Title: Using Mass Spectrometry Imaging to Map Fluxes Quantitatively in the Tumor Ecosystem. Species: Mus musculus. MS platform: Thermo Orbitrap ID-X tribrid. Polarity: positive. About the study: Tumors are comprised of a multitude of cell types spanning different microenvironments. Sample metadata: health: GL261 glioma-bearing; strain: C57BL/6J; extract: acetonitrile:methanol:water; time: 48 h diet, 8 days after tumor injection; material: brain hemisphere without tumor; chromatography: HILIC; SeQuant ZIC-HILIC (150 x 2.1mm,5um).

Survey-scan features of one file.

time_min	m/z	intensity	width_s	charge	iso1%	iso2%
5.96	252.144	1.5e4	13	-	-	-
5.96	84.044	1.2e4	28	-	-	-
5.96	250.086	7.0e3	7	-	-	-
5.99	245.080	3.6e4	9	-	-	-
5.99	637.135	2.4e4	9	-	-	-
5.99	745.140	1.5e4	9	-	-	-
5.99	145.134	1.4e4	17	-	-	-
5.99	115.087	5.7e3	21	-	-	-
6.02	174.087	4.8e4	9	-	-	-
6.02	495.110	3.5e4	11	-	-	-
6.02	144.066	2.5e4	9	-	-	-
6.02	620.124	2.1e4	9	-	-	-
6.02	204.087	2.0e4	9	-	-	-
6.02	251.030	1.9e4	9	-	-	-
6.02	106.053	7.8e3	7	-	-	-
6.02	97.027	7.5e3	7	-	-	-
6.05	628.077	4.3e4	7	-	-	-
6.05	87.017	3.7e4	11	-	-	-
6.05	349.061	3.3e4	7	-	-	-
6.05	876.109	2.9e4	9	-	-	-
6.05	127.019	2.7e4	11	-	-	-
6.05	370.052	2.7e4	11	-	-	-
6.05	378.047	2.5e4	9	-	-	-
6.05	541.148	2.4e4	11	-	-	-
6.05	126.016	2.0e4	7	-	-	-
6.05	110.007	1.1e4	7	-	-	-
6.08	751.095	3.3e4	9	-	-	-
6.08	345.078	2.0e4	5	-	-	-
6.08	203.086	2.0e4	43	-	-	-
6.08	123.964	1.1e4	9	-	-	-
6.10	605.173	4.5e4	9	-	-	-
6.10	336.087	3.8e4	9	-	-	-
6.10	241.130	3.4e4	9	-	-	-
6.13	127.019	3.9e4	7	-	-	-
6.16	230.096	3.1e4	14	-	-	-
6.19	343.164	4.0e4	18	-	-	-
6.22	154.059	4.4e4	12	-	-	-
6.25	264.143	3.2e4	7	-	-	-
6.25	91.058	2.9e4	14	-	-	-
6.25	131.623	2.7e4	11	-	-	-
6.28	132.123	4.9e4	14	-	-	-
6.28	132.030	4.6e4	14	-	-	-
6.28	132.038	4.1e4	18	-	-	-
6.28	132.532	3.8e4	18	-	-	-
6.28	132.094	3.7e4	18	-	-	-
6.28	132.101	3.3e4	21	-	-	-
6.28	132.092	3.3e4	14	-	-	-
6.28	87.079	2.0e4	10	-	-	-
6.31	132.115	4.5e4	10	-	-	-
6.40	85.028	3.2e4	11	-	-	-
6.40	110.027	2.1e4	11	-	-	-
6.43	127.073	2.1e4	7	-	-	-
6.43	120.066	1.6e4	9	-	-	-
6.46	189.123	3.9e4	7	-	-	-
6.46	152.032	3.8e4	9	-	-	-
6.46	131.047	3.8e4	9	-	-	-
6.46	147.070	3.0e4	9	-	-	-
6.46	185.032	1.9e4	11	-	-	-
6.49	315.127	2.9e4	7	-	-	-
6.49	86.059	2.5e4	11	-	-	-
6.49	130.043	2.2e4	7	-	-	-
6.49	829.835	1.7e4	19	-	-	-
6.49	114.091	1.5e4	16	-	-	-
6.51	104.069	4.4e4	9	-	-	-
6.51	151.048	4.3e4	11	-	-	-
6.51	127.073	2.8e4	7	-	-	-
6.51	121.966	2.1e4	14	-	-	-
6.51	222.029	1.1e4	18	-	-	-
6.51	107.060	8.5e3	18	-	-	-
6.51	123.964	7.9e3	14	-	-	-
6.54	74.024	4.6e4	9	-	-	-
6.54	133.061	4.2e4	9	-	-	-
6.54	116.143	3.1e4	24	-	-	-
6.54	147.085	2.0e4	11	-	-	-
6.54	367.150	1.9e4	12	-	-	-
6.54	116.071	1.0e4	18	-	-	-
6.54	75.010	7.5e3	16	-	-	-
6.57	68.049	4.9e4	7	-	-	-
6.57	144.066	2.8e4	7	-	-	-
6.57	284.032	2.4e4	16	-	-	-
6.57	203.085	1.9e4	19	-	-	-
6.57	427.106	1.5e4	9	-	-	-
6.57	116.033	1.2e4	12	-	-	-
6.60	381.103	2.9e4	12	-	-	-
6.60	250.140	2.2e4	7	-	-	-
6.60	104.078	8.3e3	7	-	-	-
6.63	105.068	4.0e4	7	-	-	-
6.63	86.096	2.6e4	13	-	-	-
6.63	133.061	2.1e4	9	-	-	-
6.66	198.037	4.3e4	14	-	-	-
6.66	220.019	3.2e4	12	-	-	-
6.66	279.119	2.6e4	9	-	-	-
6.66	130.159	2.5e4	12	-	-	-
6.66	98.984	2.4e4	9	-	-	-
6.66	403.085	2.1e4	10	-	-	-
6.66	395.067	2.1e4	7	-	-	-
6.66	235.993	6.1e3	7	-	-	-
6.69	116.143	2.4e4	9	-	-	-
6.69	559.095	7.9e3	7	-	-	-
6.69	139.988	6.9e3	11	-	-	-
6.69	103.075	6.2e3	13	-	-	-
6.69	194.081	5.7e3	16	-	-	-
6.72	105.073	4.6e4	7	-	-	-
6.72	262.046	1.4e4	14	-	-	-
6.75	384.115	3.9e4	13	-	-	-
6.75	216.059	1.9e4	9	-	-	-
6.75	173.021	1.6e4	9	-	-	-
6.75	129.066	1.2e4	11	-	-	-
6.75	88.076	1.0e4	9	-	-	-
6.75	250.998	8.5e3	6	-	-	-
6.75	74.096	7.1e3	13	-	-	-
6.75	231.047	6.4e3	15	-	-	-
6.75	92.032	4.4e3	36	-	-	-
6.75	398.014	3.3e3	7	-	-	-
6.78	76.039	4.1e4	9	-	-	-
6.78	430.086	2.4e4	7	-	-	-
6.78	261.058	2.4e4	17	-	-	-
6.78	231.097	2.3e4	9	-	-	-
6.78	101.034	2.3e4	9	-	-	-
6.78	195.003	2.2e4	11	-	-	-
6.78	260.027	1.3e4	13	-	-	-
6.78	112.051	1.2e4	25	-	-	-
6.78	423.075	1.1e4	9	-	-	-
6.78	203.085	1.1e4	11	-	-	-
6.78	221.065	9.9e3	11	-	-	-
6.78	249.063	9.1e3	13	-	-	-
6.78	421.111	8.2e3	9	-	-	-
6.78	171.149	7.9e3	11	-	-	-
6.78	121.086	7.9e3	9	-	-	-
6.78	203.114	7.6e3	7	-	-	-
6.78	365.105	7.3e3	19	-	-	-
6.78	254.019	7.2e3	9	-	-	-
6.78	335.064	6.5e3	7	-	-	-
6.78	172.116	6.5e3	18	-	-	-
6.78	132.101	6.0e3	13	-	-	-
6.78	74.060	3.7e3	36	-	-	-
6.81	431.119	4.4e4	7	-	-	-
6.81	194.084	3.6e4	24	-	-	-
6.81	340.028	1.9e4	24	-	-	-
6.81	399.129	1.8e4	9	-	-	-
6.81	205.082	1.8e4	9	-	-	-
6.81	453.101	1.6e4	7	-	-	-
6.81	347.025	1.6e4	11	-	-	-
6.81	119.058	1.3e4	9	-	-	-
6.81	540.099	1.3e4	7	-	-	-
6.81	294.040	1.2e4	9	-	-	-
6.81	263.050	1.1e4	13	-	-	-
6.81	113.107	1.0e4	13	-	-	-
6.81	427.151	9.4e3	7	-	-	-
6.81	149.023	3.9e3	19	-	-	-
6.81	309.089	3.0e3	21	-	-	-
6.81	146.081	2.6e3	24	-	-	-
6.81	250.051	2.6e3	19	-	-	-
6.81	105.954	2.5e3	30	-	-	-
6.84	83.060	3.8e4	9	-	-	-
6.84	156.077	3.8e4	7	-	-	-
6.84	101.035	3.5e4	6	-	-	-
6.84	298.101	2.2e4	11	-	-	-
6.84	148.080	1.7e4	11	-	-	-
6.84	86.096	1.7e4	7	-	-	-
6.84	176.961	1.6e4	9	-	-	-
6.84	271.104	1.2e4	13	-	-	-
6.84	468.065	1.1e4	7	-	-	-
6.84	246.156	8.2e3	7	-	-	-
6.84	72.081	7.6e3	27	-	-	-
6.84	395.161	7.3e3	17	-	-	-
6.84	152.082	6.9e3	9	-	-	-
6.84	152.071	6.9e3	17	-	-	-
6.84	80.045	6.4e3	40	-	-	-
6.84	124.087	6.2e3	9	-	-	-
6.84	138.066	6.0e3	11	-	-	-
6.84	123.080	5.4e3	20	-	-	-
6.84	72.056	4.4e3	9	-	-	-
6.84	132.066	4.2e3	30	-	-	-
6.84	97.076	3.6e3	69	-	-	-
6.87	136.062	3.9e4	15	-	-	-
6.87	90.091	2.9e4	13	-	-	-
6.87	104.037	2.6e4	140	-	-	-
6.87	228.111	2.1e4	11	-	-	-
6.87	181.108	2.0e4	9	-	-	-
6.87	511.097	1.9e4	11	-	-	-
6.87	209.103	1.5e4	7	-	-	-
6.87	95.060	1.5e4	24	-	-	-
6.87	93.045	1.3e4	15	-	-	-
6.87	110.070	1.2e4	13	-	-	-
6.87	123.964	9.2e3	19	-	-	-
6.87	253.008	7.5e3	11	-	-	-
6.87	99.055	5.7e3	7	-	-	-
6.87	106.086	4.4e3	30	-	-	-
6.87	259.113	4.2e3	24	-	-	-
6.87	127.087	3.4e3	15	-	-	-
6.91	249.096	4.8e4	9	-	-	-
6.91	176.100	3.9e4	7	-	-	-
6.91	159.074	3.9e4	9	-	-	-
6.91	234.077	2.4e4	22	-	-	-
6.91	138.091	2.3e4	24	-	-	-
6.91	113.071	1.9e4	7	-	-	-
6.91	116.071	1.4e4	9	-	-	-
6.91	213.073	1.3e4	19	-	-	-
6.91	103.131	1.2e4	13	-	-	-
